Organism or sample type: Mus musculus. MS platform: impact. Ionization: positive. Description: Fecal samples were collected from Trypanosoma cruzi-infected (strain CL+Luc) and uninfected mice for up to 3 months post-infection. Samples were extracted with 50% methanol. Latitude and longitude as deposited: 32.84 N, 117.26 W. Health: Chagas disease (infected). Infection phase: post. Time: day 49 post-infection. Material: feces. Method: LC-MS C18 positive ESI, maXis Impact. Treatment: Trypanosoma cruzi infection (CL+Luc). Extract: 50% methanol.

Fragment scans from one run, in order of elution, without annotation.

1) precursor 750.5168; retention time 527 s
| m/z | rel. int. |
|---|---|
| 87.050 | 9 |
| 99.085 | 9 |
| 103.044 | 8 |
| 108.091 | 17 |
| 115.081 | 6 |
| 117.096 | 26 |
| 137.111 | 8 |
| 157.107 | 5 |
| 157.127 | 6 |
| 159.142 | 7 |
| 175.138 | 19 |
| 186.127 | 7 |
| 233.179 | 8 |
| 291.220 | 4 |
| 313.199 | 4 |
| 331.207 | 4 |
| 371.244 | 4 |
| 375.204 | 5 |
| 389.254 | 8 |
| 433.246 | 6 |
| 447.299 | 9 |
| 491.293 | 4 |
| 505.328 | 11 |
| 549.337 | 4 |
| 607.381 | 4 |
| 688.456 | 6 |
| 688.792 | 6 |
| 721.488 | 5 |
| 722.006 | 5 |
| 723.452 | 5 |
| 747.486 | 94 |
| 747.819 | 100 |
| 748.156 | 54 |
| 748.490 | 40 |
| 748.826 | 17 |
| 748.933 | 4 |

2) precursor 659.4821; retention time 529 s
| m/z | rel. int. |
|---|---|
| 87.050 | 11 |
| 99.085 | 17 |
| 108.089 | 11 |
| 115.079 | 19 |
| 117.095 | 76 |
| 157.107 | 12 |
| 175.137 | 55 |
| 177.123 | 8 |
| 186.129 | 14 |
| 233.180 | 29 |
| 255.158 | 15 |
| 313.202 | 31 |
| 331.210 | 32 |
| 371.242 | 15 |
| 389.255 | 99 |
| 390.262 | 21 |
| 429.288 | 14 |
| 445.278 | 10 |
| 447.298 | 100 |
| 448.297 | 16 |
| 505.334 | 67 |
| 506.343 | 10 |
| 561.365 | 15 |
| 563.378 | 59 |
| 564.379 | 13 |
| 621.423 | 38 |
| 622.424 | 10 |
| 640.088 | 14 |
| 655.763 | 18 |
| 656.107 | 24 |
| 656.420 | 8 |
| 656.466 | 11 |

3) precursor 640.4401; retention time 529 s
| m/z | rel. int. |
|---|---|
| 87.048 | 39 |
| 89.064 | 31 |
| 99.086 | 30 |
| 108.089 | 34 |
| 115.080 | 45 |
| 117.095 | 100 |
| 133.090 | 41 |
| 144.080 | 31 |
| 157.126 | 38 |
| 175.138 | 89 |
| 233.176 | 72 |
| 313.203 | 45 |
| 327.208 | 30 |
| 331.213 | 36 |
| 389.252 | 85 |
| 397.238 | 59 |
| 429.284 | 38 |
| 447.289 | 36 |
| 455.780 | 30 |
| 487.329 | 31 |
| 505.335 | 45 |
| 539.304 | 42 |
| 542.259 | 38 |
| 563.391 | 35 |
| 637.388 | 54 |
| 637.730 | 47 |
| 638.078 | 34 |
| 638.393 | 84 |
| 638.708 | 43 |

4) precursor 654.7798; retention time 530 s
| m/z | rel. int. |
|---|---|
| 87.049 | 15 |
| 89.062 | 17 |
| 99.084 | 32 |
| 108.090 | 38 |
| 115.080 | 21 |
| 117.096 | 100 |
| 133.091 | 26 |
| 137.111 | 24 |
| 157.126 | 23 |
| 166.096 | 22 |
| 175.135 | 69 |
| 177.119 | 18 |
| 233.177 | 39 |
| 313.199 | 19 |
| 331.205 | 25 |
| 371.240 | 22 |
| 389.254 | 67 |
| 409.269 | 14 |
| 447.294 | 63 |
| 448.295 | 15 |
| 505.335 | 49 |
| 563.375 | 26 |
| 583.330 | 21 |
| 621.417 | 29 |
| 627.364 | 19 |
| 640.422 | 17 |
| 641.371 | 23 |
| 651.405 | 16 |
| 652.075 | 18 |
| 653.060 | 24 |

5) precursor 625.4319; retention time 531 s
| m/z | rel. int. |
|---|---|
| 117.095 | 4 |
| 393.974 | 3 |
| 415.973 | 2 |
| 447.294 | 3 |
| 455.988 | 2 |
| 475.995 | 2 |
| 477.991 | 6 |
| 540.007 | 10 |
| 541.009 | 3 |
| 558.017 | 4 |
| 622.030 | 100 |
| 623.033 | 24 |

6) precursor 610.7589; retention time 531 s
| m/z | rel. int. |
|---|---|
| 87.048 | 33 |
| 89.064 | 30 |
| 99.085 | 21 |
| 103.044 | 25 |
| 115.080 | 36 |
| 117.095 | 100 |
| 133.089 | 35 |
| 144.081 | 34 |
| 157.127 | 37 |
| 175.139 | 34 |
| 177.118 | 27 |
| 313.200 | 24 |
| 331.218 | 20 |
| 389.252 | 54 |
| 407.210 | 23 |
| 437.238 | 40 |
| 445.280 | 25 |
| 447.297 | 23 |
| 495.282 | 20 |
| 505.318 | 21 |
| 527.332 | 19 |
| 553.321 | 26 |
| 563.380 | 28 |
| 607.421 | 19 |
| 608.057 | 26 |
| 608.387 | 46 |
| 608.729 | 37 |
| 609.041 | 33 |

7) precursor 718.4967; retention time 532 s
| m/z | rel. int. |
|---|---|
| 87.048 | 48 |
| 89.064 | 28 |
| 99.085 | 44 |
| 115.081 | 39 |
| 117.057 | 41 |
| 117.095 | 100 |
| 133.090 | 47 |
| 144.081 | 25 |
| 157.128 | 41 |
| 175.101 | 18 |
| 175.136 | 85 |
| 177.116 | 16 |
| 233.178 | 50 |
| 291.219 | 15 |
| 389.224 | 46 |
| 405.247 | 15 |
| 429.246 | 18 |
| 447.259 | 66 |
| 448.260 | 20 |
| 505.302 | 63 |
| 563.342 | 66 |
| 577.360 | 24 |
| 621.387 | 46 |
| 622.379 | 17 |
| 658.766 | 21 |
| 659.111 | 20 |
| 679.422 | 54 |
| 680.441 | 18 |
| 714.996 | 30 |
| 715.494 | 32 |
| 715.779 | 17 |
| 716.478 | 23 |
| 716.767 | 35 |

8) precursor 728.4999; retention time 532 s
| m/z | rel. int. |
|---|---|
| 87.049 | 33 |
| 99.085 | 55 |
| 108.090 | 43 |
| 115.078 | 53 |
| 117.095 | 100 |
| 118.098 | 15 |
| 132.107 | 13 |
| 133.090 | 19 |
| 137.110 | 35 |
| 157.127 | 52 |
| 159.140 | 15 |
| 175.137 | 73 |
| 177.119 | 21 |
| 186.127 | 22 |
| 195.152 | 17 |
| 215.150 | 14 |
| 233.178 | 56 |
| 306.280 | 26 |
| 313.202 | 15 |
| 331.209 | 16 |
| 389.218 | 19 |
| 389.255 | 27 |
| 429.283 | 15 |
| 447.296 | 40 |
| 487.326 | 16 |
| 505.336 | 43 |
| 506.342 | 18 |
| 563.377 | 26 |
| 564.378 | 14 |
| 621.412 | 32 |
| 679.451 | 16 |
| 699.476 | 19 |
| 703.459 | 26 |
| 703.789 | 33 |
| 704.128 | 23 |
| 709.478 | 14 |

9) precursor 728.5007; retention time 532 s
| m/z | rel. int. |
|---|---|
| 87.049 | 37 |
| 99.085 | 56 |
| 108.090 | 70 |
| 115.080 | 58 |
| 117.095 | 100 |
| 132.107 | 17 |
| 137.110 | 42 |
| 157.126 | 64 |
| 166.134 | 31 |
| 175.136 | 94 |
| 186.125 | 20 |
| 215.127 | 16 |
| 233.178 | 58 |
| 291.220 | 17 |
| 306.284 | 17 |
| 331.214 | 29 |
| 389.216 | 17 |
| 389.253 | 38 |
| 419.261 | 15 |
| 447.266 | 38 |
| 447.294 | 50 |
| 448.297 | 15 |
| 503.319 | 22 |
| 505.300 | 22 |
| 505.334 | 46 |
| 563.335 | 18 |
| 563.378 | 34 |
| 621.384 | 23 |
| 621.421 | 23 |
| 679.423 | 23 |
| 679.462 | 23 |
| 699.483 | 45 |
| 699.983 | 14 |
| 703.457 | 16 |
| 703.792 | 19 |
| 704.132 | 29 |

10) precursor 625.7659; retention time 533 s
| m/z | rel. int. |
|---|---|
| 99.083 | 4 |
| 115.080 | 5 |
| 117.096 | 8 |
| 133.089 | 6 |
| 175.138 | 10 |
| 177.116 | 4 |
| 233.178 | 4 |
| 313.202 | 7 |
| 331.214 | 3 |
| 371.245 | 4 |
| 389.252 | 8 |
| 390.260 | 4 |
| 393.972 | 4 |
| 413.980 | 5 |
| 415.974 | 5 |
| 447.297 | 8 |
| 475.998 | 6 |
| 477.994 | 9 |
| 505.335 | 5 |
| 540.003 | 14 |
| 541.010 | 7 |
| 558.017 | 6 |
| 559.020 | 4 |
| 563.376 | 8 |
| 571.049 | 3 |
| 611.356 | 8 |
| 622.029 | 95 |
| 623.033 | 100 |
| 623.709 | 4 |
| 624.037 | 22 |

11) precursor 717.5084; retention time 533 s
| m/z | rel. int. |
|---|---|
| 87.047 | 26 |
| 99.085 | 26 |
| 108.092 | 30 |
| 115.079 | 50 |
| 117.058 | 60 |
| 117.096 | 100 |
| 133.088 | 18 |
| 157.125 | 37 |
| 175.099 | 22 |
| 175.139 | 46 |
| 177.120 | 21 |
| 233.178 | 33 |
| 291.217 | 15 |
| 313.165 | 18 |
| 331.174 | 19 |
| 331.212 | 15 |
| 371.207 | 15 |
| 371.236 | 19 |
| 389.222 | 35 |
| 390.215 | 17 |
| 445.278 | 18 |
| 447.258 | 59 |
| 448.262 | 18 |
| 448.293 | 18 |
| 505.294 | 46 |
| 506.305 | 15 |
| 561.332 | 17 |
| 563.341 | 62 |
| 621.387 | 48 |
| 622.386 | 31 |
| 679.428 | 44 |
| 680.422 | 18 |
| 681.455 | 17 |
| 714.468 | 32 |
| 714.983 | 21 |
| 715.481 | 25 |

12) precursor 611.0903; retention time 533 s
| m/z | rel. int. |
|---|---|
| 87.048 | 35 |
| 89.064 | 16 |
| 99.082 | 23 |
| 115.079 | 29 |
| 117.095 | 86 |
| 133.090 | 23 |
| 175.135 | 39 |
| 233.182 | 17 |
| 313.199 | 23 |
| 329.194 | 19 |
| 389.252 | 42 |
| 393.212 | 22 |
| 437.241 | 20 |
| 440.265 | 17 |
| 447.293 | 36 |
| 448.300 | 18 |
| 495.270 | 21 |
| 505.336 | 32 |
| 553.319 | 37 |
| 563.383 | 21 |
| 608.044 | 18 |
| 608.380 | 21 |
| 609.035 | 26 |
| 609.345 | 100 |

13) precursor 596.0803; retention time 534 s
| m/z | rel. int. |
|---|---|
| 87.047 | 52 |
| 99.085 | 36 |
| 101.064 | 27 |
| 115.079 | 58 |
| 117.096 | 79 |
| 133.089 | 60 |
| 157.127 | 69 |
| 175.137 | 100 |
| 176.141 | 27 |
| 177.116 | 34 |
| 233.178 | 55 |
| 291.220 | 26 |
| 313.203 | 44 |
| 331.211 | 35 |
| 349.187 | 44 |
| 371.241 | 36 |
| 389.249 | 72 |
| 393.212 | 50 |
| 407.228 | 28 |
| 447.291 | 67 |
| 451.256 | 31 |
| 505.340 | 56 |
| 509.294 | 31 |
| 523.302 | 33 |
| 567.346 | 44 |
| 581.356 | 32 |
| 593.377 | 33 |
| 593.708 | 48 |

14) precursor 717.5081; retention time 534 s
| m/z | rel. int. |
|---|---|
| 59.056 | 18 |
| 87.048 | 38 |
| 89.067 | 18 |
| 99.082 | 27 |
| 108.089 | 21 |
| 115.079 | 52 |
| 117.059 | 64 |
| 117.096 | 100 |
| 132.106 | 19 |
| 133.089 | 27 |
| 137.113 | 25 |
| 157.110 | 23 |
| 157.126 | 56 |
| 175.138 | 79 |
| 233.178 | 46 |
| 291.220 | 25 |
| 331.178 | 22 |
| 371.203 | 18 |
| 389.218 | 68 |
| 389.252 | 28 |
| 447.259 | 70 |
| 505.315 | 45 |
| 561.342 | 18 |
| 563.338 | 44 |
| 563.378 | 18 |
| 621.382 | 45 |
| 622.387 | 23 |
| 659.109 | 23 |
| 659.442 | 35 |
| 664.089 | 19 |
| 679.423 | 43 |
| 680.432 | 22 |
| 714.484 | 41 |
| 714.982 | 21 |
| 715.491 | 17 |

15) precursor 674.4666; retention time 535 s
| m/z | rel. int. |
|---|---|
| 87.050 | 6 |
| 99.083 | 6 |
| 115.079 | 6 |
| 117.095 | 12 |
| 133.091 | 12 |
| 144.082 | 9 |
| 157.128 | 17 |
| 166.096 | 6 |
| 175.138 | 12 |
| 177.115 | 5 |
| 331.195 | 5 |
| 347.210 | 5 |
| 363.203 | 5 |
| 391.231 | 5 |
| 393.208 | 5 |
| 447.284 | 5 |
| 449.277 | 6 |
| 454.287 | 5 |
| 493.299 | 5 |
| 567.327 | 5 |
| 581.349 | 6 |
| 614.751 | 10 |
| 615.083 | 14 |
| 619.415 | 9 |
| 626.389 | 5 |
| 641.431 | 7 |
| 641.933 | 5 |
| 667.429 | 6 |
| 670.457 | 12 |
| 670.959 | 100 |
| 671.461 | 74 |
| 671.753 | 8 |
| 671.970 | 18 |
| 672.413 | 9 |
| 672.454 | 12 |
| 672.740 | 8 |

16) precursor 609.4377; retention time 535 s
| m/z | rel. int. |
|---|---|
| 81.074 | 25 |
| 89.065 | 32 |
| 115.082 | 26 |
| 117.096 | 68 |
| 133.091 | 52 |
| 166.095 | 24 |
| 175.137 | 74 |
| 186.127 | 37 |
| 233.173 | 43 |
| 331.217 | 61 |
| 389.245 | 64 |
| 437.240 | 28 |
| 440.272 | 30 |
| 447.294 | 100 |
| 451.252 | 25 |
| 469.808 | 25 |
| 498.312 | 26 |
| 505.337 | 48 |
| 563.391 | 29 |
| 564.390 | 36 |
| 567.334 | 26 |
| 606.066 | 77 |
| 606.400 | 86 |
| 607.070 | 33 |
| 607.323 | 26 |

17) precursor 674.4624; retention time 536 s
| m/z | rel. int. |
|---|---|
| 89.065 | 9 |
| 99.085 | 12 |
| 115.080 | 11 |
| 117.095 | 28 |
| 132.104 | 7 |
| 133.090 | 24 |
| 157.127 | 12 |
| 175.137 | 8 |
| 177.117 | 10 |
| 345.211 | 7 |
| 349.186 | 9 |
| 447.283 | 6 |
| 505.335 | 6 |
| 571.339 | 6 |
| 614.742 | 8 |
| 615.408 | 11 |
| 619.418 | 8 |
| 619.752 | 6 |
| 641.436 | 10 |
| 641.949 | 7 |
| 670.452 | 11 |
| 670.700 | 11 |
| 670.960 | 100 |
| 671.196 | 7 |
| 671.459 | 72 |
| 671.757 | 8 |
| 671.963 | 20 |
| 672.099 | 7 |
| 672.446 | 16 |
| 672.743 | 10 |
| 672.926 | 7 |

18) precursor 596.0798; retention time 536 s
| m/z | rel. int. |
|---|---|
| 87.050 | 33 |
| 108.091 | 34 |
| 115.079 | 45 |
| 117.096 | 100 |
| 133.091 | 40 |
| 166.131 | 24 |
| 175.138 | 43 |
| 177.117 | 23 |
| 233.176 | 25 |
| 313.203 | 51 |
| 331.211 | 54 |
| 349.185 | 31 |
| 389.250 | 76 |
| 393.212 | 44 |
| 407.226 | 31 |
| 419.258 | 22 |
| 447.295 | 87 |
| 465.270 | 25 |
| 505.328 | 58 |
| 567.331 | 27 |
| 592.875 | 36 |
| 593.372 | 36 |
| 593.721 | 24 |
| 594.038 | 24 |
| 594.358 | 36 |

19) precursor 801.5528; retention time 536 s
| m/z | rel. int. |
|---|---|
| 87.049 | 42 |
| 99.085 | 48 |
| 103.044 | 28 |
| 108.090 | 50 |
| 115.079 | 31 |
| 117.096 | 100 |
| 133.091 | 14 |
| 137.111 | 40 |
| 157.124 | 42 |
| 158.131 | 14 |
| 172.092 | 15 |
| 175.137 | 90 |
| 186.126 | 24 |
| 233.177 | 61 |
| 234.181 | 14 |
| 244.169 | 14 |
| 291.219 | 18 |
| 313.196 | 22 |
| 331.211 | 17 |
| 361.184 | 15 |
| 388.252 | 17 |
| 389.250 | 25 |
| 447.298 | 28 |
| 463.284 | 14 |
| 477.272 | 22 |
| 504.326 | 16 |
| 563.369 | 15 |
| 593.351 | 21 |
| 621.424 | 15 |
| 651.382 | 18 |
| 709.461 | 14 |
| 758.017 | 14 |
| 767.459 | 18 |
| 781.511 | 29 |
| 781.832 | 14 |
| 799.054 | 16 |

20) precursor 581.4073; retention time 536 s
| m/z | rel. int. |
|---|---|
| 87.046 | 29 |
| 89.064 | 30 |
| 97.069 | 34 |
| 117.096 | 94 |
| 133.090 | 30 |
| 157.126 | 48 |
| 175.136 | 95 |
| 177.117 | 30 |
| 233.173 | 36 |
| 299.141 | 69 |
| 313.201 | 75 |
| 349.186 | 75 |
| 371.245 | 30 |
| 377.177 | 33 |
| 389.249 | 100 |
| 407.231 | 38 |
| 421.239 | 36 |
| 447.297 | 99 |
| 448.296 | 36 |
| 465.269 | 68 |
| 505.327 | 49 |
| 523.309 | 58 |
| 537.326 | 35 |
| 561.370 | 33 |
| 563.376 | 58 |
| 579.380 | 44 |

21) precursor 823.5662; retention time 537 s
| m/z | rel. int. |
|---|---|
| 81.037 | 23 |
| 87.049 | 40 |
| 99.085 | 39 |
| 101.102 | 16 |
| 103.042 | 22 |
| 115.078 | 41 |
| 117.095 | 100 |
| 133.089 | 23 |
| 151.087 | 19 |
| 157.109 | 28 |
| 157.127 | 49 |
| 175.137 | 57 |
| 177.117 | 21 |
| 186.128 | 42 |
| 215.162 | 17 |
| 233.175 | 51 |
| 291.214 | 21 |
| 389.252 | 26 |
| 447.294 | 33 |
| 463.253 | 24 |
| 505.338 | 51 |
| 521.296 | 20 |
| 561.359 | 16 |
| 563.371 | 18 |
| 579.340 | 17 |
| 621.429 | 27 |
| 637.375 | 19 |
| 753.471 | 21 |
| 766.505 | 20 |
| 766.836 | 50 |
| 767.162 | 50 |
| 767.515 | 41 |
| 811.502 | 18 |
| 820.505 | 17 |
| 821.564 | 27 |
| 822.011 | 26 |

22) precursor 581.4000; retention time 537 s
| m/z | rel. int. |
|---|---|
| 87.050 | 17 |
| 99.084 | 14 |
| 115.079 | 18 |
| 117.095 | 43 |
| 133.089 | 26 |
| 175.138 | 18 |
| 177.116 | 8 |
| 184.894 | 8 |
| 299.141 | 100 |
| 300.140 | 11 |
| 313.201 | 10 |
| 331.215 | 16 |
| 349.190 | 18 |
| 363.200 | 13 |
| 367.221 | 15 |
| 389.255 | 15 |
| 447.293 | 22 |
| 465.266 | 14 |
| 505.344 | 16 |
| 523.298 | 10 |
| 537.322 | 8 |
| 541.855 | 9 |
| 563.380 | 8 |
| 579.367 | 13 |

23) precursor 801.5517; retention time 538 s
| m/z | rel. int. |
|---|---|
| 87.049 | 25 |
| 108.091 | 33 |
| 115.079 | 20 |
| 117.095 | 100 |
| 133.091 | 15 |
| 137.112 | 15 |
| 147.107 | 13 |
| 157.108 | 21 |
| 157.126 | 32 |
| 175.136 | 68 |
| 186.129 | 28 |
| 215.149 | 14 |
| 233.178 | 41 |
| 291.220 | 13 |
| 313.204 | 17 |
| 389.253 | 31 |
| 419.228 | 20 |
| 438.296 | 19 |
| 445.281 | 17 |
| 446.294 | 13 |
| 447.293 | 27 |
| 477.264 | 13 |
| 477.309 | 13 |
| 504.329 | 13 |
| 505.339 | 36 |
| 535.307 | 16 |
| 563.375 | 23 |
| 593.366 | 16 |
| 637.415 | 20 |
| 651.389 | 15 |
| 709.461 | 14 |
| 745.178 | 16 |
| 752.823 | 13 |
| 767.478 | 23 |
| 768.479 | 15 |
| 782.175 | 13 |

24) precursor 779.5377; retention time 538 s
| m/z | rel. int. |
|---|---|
| 81.035 | 29 |
| 87.049 | 26 |
| 99.086 | 41 |
| 103.044 | 22 |
| 108.090 | 42 |
| 115.079 | 43 |
| 117.095 | 99 |
| 118.092 | 18 |
| 137.111 | 36 |
| 157.108 | 30 |
| 157.126 | 61 |
| 175.137 | 100 |
| 186.127 | 22 |
| 233.178 | 66 |
| 291.220 | 20 |
| 313.205 | 28 |
| 375.203 | 25 |
| 389.247 | 28 |
| 429.286 | 16 |
| 433.241 | 26 |
| 447.294 | 40 |
| 491.289 | 19 |
| 503.317 | 15 |
| 505.338 | 23 |
| 549.328 | 31 |
| 563.379 | 28 |
| 607.367 | 23 |
| 621.420 | 21 |
| 694.000 | 18 |
| 722.824 | 19 |
| 723.447 | 23 |
| 776.168 | 17 |
| 776.507 | 27 |
| 776.774 | 21 |
| 776.834 | 25 |
| 777.543 | 20 |

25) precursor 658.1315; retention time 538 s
| m/z | rel. int. |
|---|---|
| 87.049 | 40 |
| 89.065 | 39 |
| 99.082 | 45 |
| 115.079 | 64 |
| 117.095 | 100 |
| 133.091 | 55 |
| 157.127 | 46 |
| 166.094 | 26 |
| 175.138 | 48 |
| 177.118 | 48 |
| 186.128 | 28 |
| 233.177 | 40 |
| 255.154 | 26 |
| 313.201 | 26 |
| 371.243 | 30 |
| 387.245 | 27 |
| 389.255 | 52 |
| 439.280 | 28 |
| 447.288 | 63 |
| 505.337 | 26 |
| 535.347 | 31 |
| 539.302 | 26 |
| 563.374 | 33 |
| 621.418 | 34 |
| 654.759 | 41 |
| 655.098 | 41 |
| 655.426 | 47 |

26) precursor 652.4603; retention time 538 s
| m/z | rel. int. |
|---|---|
| 87.049 | 10 |
| 89.063 | 9 |
| 108.090 | 8 |
| 117.095 | 14 |
| 133.090 | 12 |
| 157.128 | 5 |
| 175.137 | 10 |
| 177.116 | 4 |
| 186.130 | 4 |
| 215.167 | 4 |
| 233.176 | 4 |
| 374.228 | 3 |
| 382.234 | 3 |
| 389.256 | 4 |
| 403.255 | 4 |
| 405.248 | 3 |
| 419.259 | 5 |
| 433.256 | 4 |
| 447.291 | 7 |
| 449.271 | 4 |
| 505.338 | 4 |
| 563.378 | 5 |
| 596.388 | 3 |
| 630.404 | 5 |
| 630.752 | 4 |
| 631.080 | 3 |
| 648.933 | 8 |
| 649.192 | 5 |
| 649.416 | 100 |
| 649.747 | 90 |
| 649.924 | 4 |
| 650.086 | 65 |
| 650.420 | 30 |
| 650.654 | 6 |
| 650.751 | 13 |
| 650.916 | 6 |

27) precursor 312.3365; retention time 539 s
| m/z | rel. int. |
|---|---|
| 88.081 | 100 |

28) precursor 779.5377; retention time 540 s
| m/z | rel. int. |
|---|---|
| 87.048 | 24 |
| 99.086 | 61 |
| 108.090 | 57 |
| 115.079 | 46 |
| 117.097 | 95 |
| 137.111 | 31 |
| 157.108 | 48 |
| 157.127 | 57 |
| 166.130 | 24 |
| 175.136 | 100 |
| 186.131 | 32 |
| 233.177 | 41 |
| 234.181 | 21 |
| 291.222 | 17 |
| 313.200 | 19 |
| 389.250 | 42 |
| 419.266 | 23 |
| 429.285 | 17 |
| 433.247 | 19 |
| 447.289 | 22 |
| 487.326 | 17 |
| 505.336 | 36 |
| 549.321 | 21 |
| 563.373 | 32 |
| 621.418 | 21 |
| 665.403 | 23 |
| 693.991 | 25 |
| 722.499 | 21 |
| 723.129 | 18 |
| 723.471 | 23 |
| 737.498 | 21 |
| 776.509 | 28 |
| 777.515 | 17 |
| 777.570 | 29 |

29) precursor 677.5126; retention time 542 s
| m/z | rel. int. |
|---|---|
| 86.099 | 2 |
| 87.049 | 12 |
| 89.066 | 2 |
| 99.085 | 6 |
| 101.099 | 2 |
| 103.045 | 4 |
| 108.090 | 13 |
| 115.079 | 7 |
| 117.095 | 18 |
| 118.100 | 3 |
| 132.106 | 4 |
| 133.090 | 3 |
| 137.112 | 2 |
| 147.071 | 2 |
| 157.126 | 14 |
| 166.131 | 3 |
| 175.137 | 10 |
| 176.144 | 2 |
| 215.169 | 2 |
| 233.179 | 9 |
| 291.221 | 2 |
| 375.204 | 2 |
| 619.421 | 2 |
| 619.752 | 2 |
| 630.082 | 2 |
| 659.768 | 2 |
| 660.096 | 2 |
| 674.109 | 52 |
| 674.443 | 100 |
| 674.594 | 2 |
| 674.777 | 49 |
| 675.110 | 28 |
| 675.448 | 12 |
| 675.771 | 2 |

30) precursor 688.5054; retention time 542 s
| m/z | rel. int. |
|---|---|
| 81.036 | 16 |
| 87.049 | 19 |
| 99.085 | 21 |
| 108.088 | 15 |
| 115.076 | 12 |
| 117.096 | 79 |
| 133.092 | 16 |
| 157.109 | 18 |
| 157.125 | 31 |
| 175.137 | 61 |
| 186.128 | 25 |
| 197.118 | 11 |
| 233.179 | 34 |
| 255.159 | 13 |
| 313.202 | 22 |
| 331.210 | 27 |
| 371.244 | 30 |
| 387.235 | 10 |
| 389.254 | 100 |
| 390.254 | 24 |
| 429.284 | 11 |
| 445.279 | 13 |
| 447.295 | 91 |
| 448.296 | 18 |
| 505.337 | 90 |
| 506.343 | 23 |
| 545.365 | 12 |
| 561.359 | 11 |
| 563.378 | 59 |
| 564.381 | 24 |
| 619.400 | 13 |
| 621.424 | 53 |
| 622.422 | 15 |
| 679.458 | 46 |
| 680.459 | 14 |
| 685.455 | 12 |

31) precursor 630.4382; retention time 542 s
| m/z | rel. int. |
|---|---|
| 87.050 | 51 |
| 89.064 | 29 |
| 99.085 | 47 |
| 108.090 | 29 |
| 115.080 | 46 |
| 117.096 | 68 |
| 133.089 | 73 |
| 144.081 | 29 |
| 157.128 | 31 |
| 175.137 | 90 |
| 177.116 | 47 |
| 233.179 | 34 |
| 331.102 | 50 |
| 343.107 | 30 |
| 355.071 | 26 |
| 371.244 | 39 |
| 389.252 | 72 |
| 437.237 | 29 |
| 447.297 | 53 |
| 495.280 | 44 |
| 505.341 | 54 |
| 549.366 | 25 |
| 553.323 | 37 |
| 563.368 | 40 |
| 611.365 | 35 |
| 627.396 | 60 |
| 627.725 | 36 |
| 628.075 | 41 |
| 628.401 | 97 |
| 628.657 | 100 |
| 628.914 | 34 |

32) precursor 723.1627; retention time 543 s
| m/z | rel. int. |
|---|---|
| 87.049 | 12 |
| 89.066 | 9 |
| 99.085 | 14 |
| 108.091 | 10 |
| 115.079 | 16 |
| 117.095 | 36 |
| 133.091 | 15 |
| 144.082 | 10 |
| 157.127 | 16 |
| 166.095 | 9 |
| 175.136 | 29 |
| 177.113 | 6 |
| 233.179 | 7 |
| 305.162 | 8 |
| 345.209 | 5 |
| 418.262 | 6 |
| 435.267 | 5 |
| 454.285 | 6 |
| 462.278 | 7 |
| 477.305 | 6 |
| 563.354 | 5 |
| 637.409 | 6 |
| 639.396 | 6 |
| 663.450 | 9 |
| 664.111 | 8 |
| 668.126 | 7 |
| 668.771 | 6 |
| 683.422 | 8 |
| 697.437 | 6 |
| 720.477 | 14 |
| 720.997 | 8 |
| 721.495 | 100 |

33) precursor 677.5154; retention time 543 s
| m/z | rel. int. |
|---|---|
| 79.068 | 5 |
| 87.050 | 19 |
| 89.065 | 4 |
| 97.070 | 6 |
| 99.085 | 18 |
| 101.062 | 4 |
| 103.043 | 5 |
| 108.091 | 24 |
| 115.081 | 14 |
| 117.095 | 36 |
| 133.089 | 7 |
| 137.110 | 6 |
| 157.126 | 15 |
| 166.131 | 8 |
| 175.137 | 34 |
| 176.141 | 4 |
| 233.178 | 16 |
| 425.305 | 4 |
| 447.261 | 4 |
| 447.288 | 4 |
| 563.362 | 4 |
| 619.420 | 11 |
| 619.762 | 6 |
| 620.095 | 5 |
| 659.440 | 4 |
| 659.753 | 4 |
| 660.107 | 4 |
| 665.416 | 5 |
| 667.391 | 4 |
| 673.732 | 5 |
| 673.774 | 4 |
| 674.108 | 54 |
| 674.444 | 100 |
| 674.776 | 50 |
| 675.109 | 21 |
| 675.449 | 18 |

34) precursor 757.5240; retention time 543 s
| m/z | rel. int. |
|---|---|
| 86.103 | 20 |
| 87.048 | 45 |
| 99.085 | 25 |
| 108.091 | 40 |
| 117.095 | 100 |
| 132.104 | 25 |
| 157.108 | 52 |
| 175.138 | 83 |
| 186.132 | 20 |
| 233.178 | 38 |
| 331.214 | 26 |
| 389.212 | 28 |
| 389.256 | 65 |
| 390.255 | 22 |
| 447.293 | 58 |
| 505.332 | 51 |
| 535.348 | 24 |
| 563.373 | 38 |
| 621.386 | 23 |
| 621.429 | 32 |
| 644.755 | 20 |
| 679.431 | 22 |
| 698.123 | 22 |
| 708.132 | 21 |
| 708.455 | 21 |
| 709.476 | 30 |
| 728.493 | 37 |
| 729.006 | 31 |
| 737.480 | 40 |
| 738.143 | 21 |
| 754.517 | 24 |
| 755.789 | 21 |

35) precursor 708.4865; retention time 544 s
| m/z | rel. int. |
|---|---|
| 87.049 | 7 |
| 99.086 | 21 |
| 108.093 | 7 |
| 115.080 | 11 |
| 117.096 | 26 |
| 133.090 | 30 |
| 144.081 | 10 |
| 151.086 | 8 |
| 157.124 | 11 |
| 175.139 | 16 |
| 177.117 | 11 |
| 389.245 | 7 |
| 391.232 | 7 |
| 393.211 | 7 |
| 403.242 | 7 |
| 421.240 | 8 |
| 437.235 | 7 |
| 439.283 | 7 |
| 447.286 | 8 |
| 509.291 | 10 |
| 648.764 | 8 |
| 649.103 | 7 |
| 653.419 | 7 |
| 653.771 | 8 |
| 670.460 | 16 |
| 670.962 | 17 |
| 671.466 | 9 |
| 683.426 | 7 |
| 705.447 | 8 |
| 706.470 | 100 |
| 706.743 | 7 |
| 706.972 | 84 |

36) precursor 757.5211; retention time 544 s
| m/z | rel. int. |
|---|---|
| 87.049 | 34 |
| 108.092 | 25 |
| 115.081 | 25 |
| 117.094 | 100 |
| 133.091 | 27 |
| 157.108 | 21 |
| 157.127 | 44 |
| 175.136 | 73 |
| 177.120 | 33 |
| 186.125 | 40 |
| 233.175 | 43 |
| 313.205 | 21 |
| 331.210 | 25 |
| 389.217 | 40 |
| 389.254 | 57 |
| 419.261 | 36 |
| 447.300 | 48 |
| 448.289 | 21 |
| 505.339 | 27 |
| 506.344 | 21 |
| 563.364 | 34 |
| 621.419 | 29 |
| 651.422 | 29 |
| 679.430 | 24 |
| 697.810 | 31 |
| 708.128 | 32 |
| 708.452 | 26 |
| 708.812 | 24 |
| 728.506 | 38 |
| 729.012 | 32 |
| 737.471 | 29 |
| 737.508 | 31 |
| 738.468 | 25 |
| 754.476 | 26 |
| 754.761 | 25 |

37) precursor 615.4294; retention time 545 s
| m/z | rel. int. |
|---|---|
| 99.084 | 28 |
| 108.092 | 31 |
| 115.079 | 24 |
| 117.095 | 76 |
| 133.090 | 43 |
| 175.137 | 37 |
| 177.117 | 20 |
| 223.068 | 49 |
| 224.070 | 36 |
| 225.046 | 17 |
| 285.012 | 60 |
| 286.009 | 37 |
| 287.007 | 26 |
| 299.062 | 24 |
| 300.066 | 29 |
| 301.067 | 19 |
| 331.213 | 19 |
| 349.188 | 21 |
| 355.074 | 85 |
| 356.073 | 90 |
| 357.071 | 100 |
| 358.070 | 24 |
| 360.029 | 19 |
| 361.034 | 19 |
| 371.104 | 22 |
| 371.240 | 19 |
| 372.106 | 18 |
| 373.099 | 28 |
| 389.253 | 32 |
| 393.210 | 35 |
| 447.291 | 34 |
| 451.250 | 24 |
| 505.324 | 24 |
| 509.298 | 32 |
| 567.340 | 27 |
| 612.412 | 17 |

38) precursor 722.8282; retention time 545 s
| m/z | rel. int. |
|---|---|
| 87.048 | 38 |
| 89.065 | 14 |
| 99.085 | 29 |
| 108.090 | 21 |
| 115.079 | 49 |
| 117.095 | 100 |
| 133.090 | 17 |
| 137.108 | 17 |
| 144.082 | 10 |
| 157.125 | 50 |
| 166.093 | 20 |
| 175.138 | 67 |
| 177.112 | 13 |
| 188.108 | 13 |
| 233.177 | 31 |
| 291.217 | 15 |
| 349.192 | 14 |
| 447.288 | 11 |
| 454.273 | 12 |
| 491.304 | 10 |
| 505.346 | 11 |
| 563.379 | 10 |
| 621.416 | 11 |
| 653.396 | 10 |
| 663.447 | 26 |
| 663.789 | 19 |
| 664.110 | 12 |
| 668.460 | 11 |
| 719.452 | 10 |
| 720.124 | 19 |
| 720.484 | 30 |
| 720.792 | 10 |
| 720.983 | 12 |
| 721.236 | 10 |

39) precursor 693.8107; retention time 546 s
| m/z | rel. int. |
|---|---|
| 81.035 | 33 |
| 87.049 | 42 |
| 89.066 | 32 |
| 99.085 | 50 |
| 115.079 | 45 |
| 117.095 | 100 |
| 133.090 | 98 |
| 157.125 | 42 |
| 175.138 | 62 |
| 177.116 | 47 |
| 221.145 | 29 |
| 233.178 | 44 |
| 347.208 | 28 |
| 349.187 | 27 |
| 389.245 | 56 |
| 405.246 | 33 |
| 447.299 | 34 |
| 449.279 | 29 |
| 454.287 | 38 |
| 461.290 | 35 |
| 505.333 | 33 |
| 507.333 | 30 |
| 563.364 | 34 |
| 633.155 | 33 |
| 634.093 | 55 |
| 634.143 | 28 |
| 634.426 | 62 |
| 653.404 | 30 |
| 690.765 | 33 |
| 691.450 | 56 |

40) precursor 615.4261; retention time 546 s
| m/z | rel. int. |
|---|---|
| 87.049 | 27 |
| 115.080 | 28 |
| 117.095 | 100 |
| 133.091 | 30 |
| 157.128 | 30 |
| 175.136 | 35 |
| 177.118 | 26 |
| 223.065 | 31 |
| 224.067 | 21 |
| 225.046 | 25 |
| 285.012 | 42 |
| 286.013 | 45 |
| 287.006 | 37 |
| 299.067 | 20 |
| 301.058 | 27 |
| 349.185 | 22 |
| 355.069 | 65 |
| 356.072 | 67 |
| 357.070 | 66 |
| 358.069 | 28 |
| 360.034 | 32 |
| 372.105 | 21 |
| 373.105 | 29 |
| 389.252 | 39 |
| 393.212 | 33 |
| 418.255 | 24 |
| 447.290 | 47 |
| 451.249 | 19 |
| 505.328 | 48 |
| 563.375 | 40 |
| 612.915 | 21 |
